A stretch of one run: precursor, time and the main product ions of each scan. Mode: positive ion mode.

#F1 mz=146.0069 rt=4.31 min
72.937	28
77.969	13
77.985	24
81.996	26
86.003	50
86.992	76
89.953	29
95.008	21
95.046	15
95.998	65
97.003	20
104.014	100
109.986	19
114.911	18
116.908	22
117.997	20
124.917	12
132.951	16
133.927	13
136.909	18

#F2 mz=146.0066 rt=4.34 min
86.004	54
86.991	48
89.941	31
90.953	23
95.009	100
95.894	29
100.945	13
104.010	36
116.925	18
127.952	17
128.951	37
134.924	17

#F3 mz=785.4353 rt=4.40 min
133.103	7
176.035	38
177.039	3
178.049	4
189.163	4
190.170	5
191.181	14
366.205	9
367.210	4
384.154	3
384.218	100
385.223	18
386.223	3

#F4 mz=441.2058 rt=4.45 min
116.972	100
118.966	11
126.968	12
181.017	7
195.035	19
209.017	6
213.040	5
257.048	5
281.085	19
283.030	6
283.101	13
293.039	7
296.039	5
296.113	6
298.047	6
299.098	7
311.103	6
311.133	7
313.136	6
315.154	8
330.075	13
331.154	13
342.111	27
344.127	7
345.106	10
357.133	8
359.151	12
360.121	12
362.123	6
370.119	6
375.146	21
377.161	12
385.143	8
418.192	43
419.188	8
420.191	6

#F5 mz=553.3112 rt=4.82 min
73.047	3
79.019	7
223.064	2
225.039	3
251.048	85
252.051	10
269.057	2
285.009	3
299.063	4
307.109	64
308.113	7
309.111	3
355.069	6
363.174	100
364.175	18
419.235	60
420.232	8
475.298	34
476.301	9

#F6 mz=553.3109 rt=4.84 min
79.021	7
147.118	8
175.016	2
223.064	2
225.042	5
227.785	2
251.047	85
252.046	4
269.054	4
299.064	5
306.830	2
307.110	68
308.113	6
325.123	2
355.071	5
363.173	100
364.178	16
419.235	75
420.237	15
475.296	31
476.300	5

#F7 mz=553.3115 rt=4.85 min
79.022	4
91.055	4
131.084	4
153.071	2
175.012	3
225.046	6
251.047	100
252.050	8
269.062	4
307.064	4
307.110	56
308.110	8
355.066	2
357.079	2
363.174	82
364.180	15
388.206	2
419.234	61
420.241	9
475.302	26
476.302	5

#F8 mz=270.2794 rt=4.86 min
99.085	5
105.992	12
158.152	5
176.960	6
184.097	6
201.127	4
257.155	6
270.281	100

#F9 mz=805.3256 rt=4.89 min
133.102	4
155.027	4
183.020	5
185.035	3
196.999	23
199.015	100
200.020	12
201.013	18
213.009	4
213.028	4
235.053	4
253.063	18
254.067	4
255.062	4
265.063	10
273.066	12
274.075	12
275.084	8
277.062	5
279.078	8
287.083	19
288.086	4
289.092	10
301.100	4
313.100	3
317.093	7
319.105	3
327.121	4
331.111	5
341.129	4
509.243	4
541.148	4
543.153	6
583.163	4
787.326	7
805.330	98

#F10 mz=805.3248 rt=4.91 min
121.102	5
133.102	3
155.026	5
171.115	5
183.019	5
197.000	17
199.016	91
200.020	8
201.012	17
213.030	3
237.065	5
253.061	14
254.070	3
265.067	7
267.072	3
273.068	3
274.074	4
275.085	3
277.056	6
279.085	4
285.072	4
287.083	20
288.093	4
289.071	5
289.094	8
305.094	4
317.100	4
327.112	4
329.095	4
331.111	9
341.126	5
343.144	4
541.150	7
583.159	5
787.317	5
805.328	100

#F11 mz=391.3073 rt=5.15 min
77.003	1
79.020	10
95.016	2
96.998	1
97.030	1
99.063	1
113.078	1
118.077	1
129.074	1
135.079	1
198.047	1
296.336	1
300.294	1
301.266	1
339.104	1
391.307	100

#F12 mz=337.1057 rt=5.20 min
83.089	14
85.101	7
99.043	9
105.070	8
122.939	9
151.098	7
156.008	9
172.958	13
177.125	4
190.991	7
231.006	5
237.125	18
256.261	13
267.193	8
295.859	9
308.863	6
308.893	5
327.912	6
337.106	100

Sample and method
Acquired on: Maxis II HD Bruker q-TOF
Preparation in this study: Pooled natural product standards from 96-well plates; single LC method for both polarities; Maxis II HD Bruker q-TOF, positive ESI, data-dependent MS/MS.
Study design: A library of pure natural product standards isolated from various species was analyzed by untargeted LC-MS/MS in positive ion mode to build spectral libraries. of 96-well plates were pooled by column, and blank runs are included.
Run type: standard
Study: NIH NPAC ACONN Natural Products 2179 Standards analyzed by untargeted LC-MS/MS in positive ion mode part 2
